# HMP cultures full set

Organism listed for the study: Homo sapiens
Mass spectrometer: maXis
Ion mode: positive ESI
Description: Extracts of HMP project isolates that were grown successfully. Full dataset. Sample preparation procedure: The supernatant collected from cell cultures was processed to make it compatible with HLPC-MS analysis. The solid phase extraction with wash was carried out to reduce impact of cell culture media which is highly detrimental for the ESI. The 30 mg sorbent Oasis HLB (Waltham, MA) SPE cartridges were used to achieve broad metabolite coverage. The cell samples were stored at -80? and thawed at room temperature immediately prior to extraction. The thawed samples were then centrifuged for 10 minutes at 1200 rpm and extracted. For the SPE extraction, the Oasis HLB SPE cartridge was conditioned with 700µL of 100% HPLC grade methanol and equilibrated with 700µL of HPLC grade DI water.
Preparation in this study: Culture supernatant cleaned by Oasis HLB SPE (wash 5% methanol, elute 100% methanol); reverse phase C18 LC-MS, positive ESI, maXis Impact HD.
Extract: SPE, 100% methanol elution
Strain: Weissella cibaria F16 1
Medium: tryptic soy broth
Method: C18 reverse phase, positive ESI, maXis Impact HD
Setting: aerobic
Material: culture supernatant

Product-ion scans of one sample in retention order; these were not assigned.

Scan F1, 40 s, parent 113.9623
MINOR (up to 8%): [90.950]
INTERMEDIATE (8 to 33%): [96.085, 100.936]
DOMINANT (over 33%): [113.964]

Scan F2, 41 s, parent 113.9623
INTERMEDIATE (8 to 33%): [96.004, 101.944, 113.962]
DOMINANT (over 33%): [90.947]

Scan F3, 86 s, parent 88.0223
INTERMEDIATE (8 to 33%): [76.999, 81.998, 86.005]
DOMINANT (over 33%): [77.998]

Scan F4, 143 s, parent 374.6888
MINOR (up to 8%): [84.957, 124.073, 167.037, 188.073, 192.889, 196.074, 217.138, 226.035, 228.132, 232.922, 235.088, 247.986, 271.080, 312.145]
INTERMEDIATE (8 to 33%): [84.079, 104.052, 120.075, 129.100, 130.085, 147.110, 148.116, 168.073, 170.060, 185.094, 193.016, 216.095, 238.109, 245.126, 245.154, 245.173, 261.093, 340.125, 346.208]
DOMINANT (over 33%): [167.082, 233.094, 244.166]

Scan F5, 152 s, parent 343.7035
INTERMEDIATE (8 to 33%): [81.070, 98.060, 110.980, 112.086, 127.082, 127.869, 142.098, 155.079, 156.089, 156.984, 169.097, 170.034, 170.120, 171.120, 186.137, 197.097, 200.984, 214.129, 225.128, 231.166, 233.284, 234.120, 243.061, 250.043, 251.153, 252.158, 275.099, 277.024, 294.148, 296.151, 311.185, 312.067, 319.050, 320.706]
DOMINANT (over 33%): [157.108, 229.155]

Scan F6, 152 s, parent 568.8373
MINOR (up to 8%): [84.079, 86.096, 129.065, 133.059, 148.075, 167.987, 196.108, 196.147, 207.017, 207.102, 213.061, 215.112, 215.141, 222.110, 245.118, 297.945, 302.973, 325.177, 334.927, 340.215, 362.658, 363.048, 380.675, 393.433, 450.236, 469.257, 566.362]
INTERMEDIATE (8 to 33%): [115.084, 129.103, 198.123, 213.086, 214.158, 226.120, 231.118, 339.205]
DOMINANT (over 33%): [230.113]

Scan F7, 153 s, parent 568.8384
MINOR (up to 8%): [101.071, 129.100, 153.062, 170.146, 171.082, 197.127, 200.175, 213.083, 218.911, 222.154, 229.154, 233.120, 240.914, 268.233, 275.088, 294.010, 295.144, 311.235, 334.166, 348.703, 371.204, 372.063, 404.836, 422.236, 430.699, 436.254, 452.190, 460.676, 557.253, 567.262]
INTERMEDIATE (8 to 33%): [226.110, 231.115, 245.116, 339.200, 468.213]
DOMINANT (over 33%): [230.113]

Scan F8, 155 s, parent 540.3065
MINOR (up to 8%): [87.095, 111.052, 141.098, 167.119, 183.104, 184.150, 185.012, 216.138, 228.165, 294.178, 312.192, 316.211, 365.225, 368.211, 391.226, 427.243, 433.257, 537.298]
INTERMEDIATE (8 to 33%): [86.094, 98.058, 155.114, 183.153, 195.114, 201.145, 211.137, 228.131, 230.115, 308.193, 310.679, 316.180, 409.241, 417.740, 418.241, 498.486]
DOMINANT (over 33%): [200.140, 215.139]

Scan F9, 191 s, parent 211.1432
MINOR (up to 8%): [88.952, 127.080, 137.066, 150.002, 191.940]
INTERMEDIATE (8 to 33%): [98.053, 154.076, 183.116, 183.150, 205.039]
DOMINANT (over 33%): [86.096, 211.145]

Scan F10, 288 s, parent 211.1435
MINOR (up to 8%): [97.065, 138.127, 154.071, 166.116, 168.099, 170.998, 181.131, 183.150, 187.966]
INTERMEDIATE (8 to 33%): [86.096, 98.058, 124.074, 166.093]
DOMINANT (over 33%): [211.145]

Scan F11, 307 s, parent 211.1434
MINOR (up to 8%): [154.033, 165.140, 168.143, 191.062]
INTERMEDIATE (8 to 33%): [84.953, 87.094, 98.056, 114.094, 141.084, 154.069, 154.099, 169.073, 183.146]
DOMINANT (over 33%): [86.097, 211.146]

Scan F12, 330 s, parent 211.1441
MINOR (up to 8%): [114.088, 125.002, 146.030, 148.941, 153.065, 154.073, 161.163, 162.007, 183.143, 187.029]
INTERMEDIATE (8 to 33%): [86.096, 138.123, 140.049]
DOMINANT (over 33%): [211.146]

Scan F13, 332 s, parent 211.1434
MINOR (up to 8%): [98.058, 114.087, 154.071, 157.074, 165.141, 167.148, 183.152, 183.960, 192.111]
INTERMEDIATE (8 to 33%): [86.097, 108.991, 138.125, 153.063, 155.151, 164.905, 199.027]
DOMINANT (over 33%): [211.140]

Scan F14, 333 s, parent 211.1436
MINOR (up to 8%): [98.056, 115.998, 138.124, 141.097, 152.056, 154.084, 156.156, 173.103, 183.137, 183.152, 184.150]
INTERMEDIATE (8 to 33%): [86.094]
DOMINANT (over 33%): [211.146]

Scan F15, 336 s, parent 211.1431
MINOR (up to 8%): [99.885, 139.046, 170.987, 182.093, 183.153, 188.958, 194.114, 204.930]
INTERMEDIATE (8 to 33%): [86.097, 98.058, 114.089, 186.995]
DOMINANT (over 33%): [211.141]

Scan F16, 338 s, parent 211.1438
MINOR (up to 8%): [97.099, 107.927, 198.127]
INTERMEDIATE (8 to 33%): [84.959, 86.096, 87.096, 98.059, 115.099, 116.002, 143.988, 151.035, 156.928]
DOMINANT (over 33%): [211.140]

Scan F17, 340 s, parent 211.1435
MINOR (up to 8%): [86.089, 143.992, 154.071, 155.140, 167.945, 182.050, 205.001]
INTERMEDIATE (8 to 33%): [98.057, 146.996, 183.146]
DOMINANT (over 33%): [211.140]

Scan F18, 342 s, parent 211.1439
MINOR (up to 8%): [154.075, 184.074, 186.970, 198.133, 199.009, 204.949]
INTERMEDIATE (8 to 33%): [83.085, 86.099, 98.060, 183.149, 209.126]
DOMINANT (over 33%): [211.145]

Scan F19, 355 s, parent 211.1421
MINOR (up to 8%): [146.092, 174.006, 194.112, 209.138]
INTERMEDIATE (8 to 33%): [83.078, 84.960, 86.094, 114.093, 138.127, 144.000, 151.040, 154.070, 183.152, 190.057]
DOMINANT (over 33%): [211.142]

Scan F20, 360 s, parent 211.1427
MINOR (up to 8%): [86.096, 99.062, 131.926, 136.076, 194.116]
INTERMEDIATE (8 to 33%): [83.087, 98.059, 114.069, 166.126, 184.961]
DOMINANT (over 33%): [211.141]

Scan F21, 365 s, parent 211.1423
INTERMEDIATE (8 to 33%): [86.088, 98.051, 99.063, 114.090, 140.141, 151.068, 154.073, 164.015, 177.025, 179.056, 183.148, 185.077]
DOMINANT (over 33%): [211.142]

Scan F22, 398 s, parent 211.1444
MINOR (up to 8%): [86.095, 149.111, 166.124, 171.116]
INTERMEDIATE (8 to 33%): [114.090, 195.114]
DOMINANT (over 33%): [211.147]

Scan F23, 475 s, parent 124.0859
MINOR (up to 8%): [123.048, 124.023]
INTERMEDIATE (8 to 33%): [123.090]
DOMINANT (over 33%): [124.086]

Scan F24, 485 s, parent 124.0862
INTERMEDIATE (8 to 33%): [83.059]
DOMINANT (over 33%): [124.087]

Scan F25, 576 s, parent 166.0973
INTERMEDIATE (8 to 33%): [83.055]
DOMINANT (over 33%): [121.085, 124.088, 126.071, 147.090, 148.083, 162.105, 166.099]

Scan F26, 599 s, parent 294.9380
MINOR (up to 8%): [109.108, 135.078, 136.061, 160.955, 207.103, 227.157, 227.945, 235.244, 237.112, 237.265, 238.095, 253.266, 254.282, 259.135]
INTERMEDIATE (8 to 33%): [83.083, 97.099, 158.962, 226.953]
DOMINANT (over 33%): [90.976]

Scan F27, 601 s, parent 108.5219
MINOR (up to 8%): [77.003, 86.011, 88.011, 95.014, 97.014, 99.951, 105.018, 106.022]
INTERMEDIATE (8 to 33%): [78.002]
DOMINANT (over 33%): [87.007, 96.013]
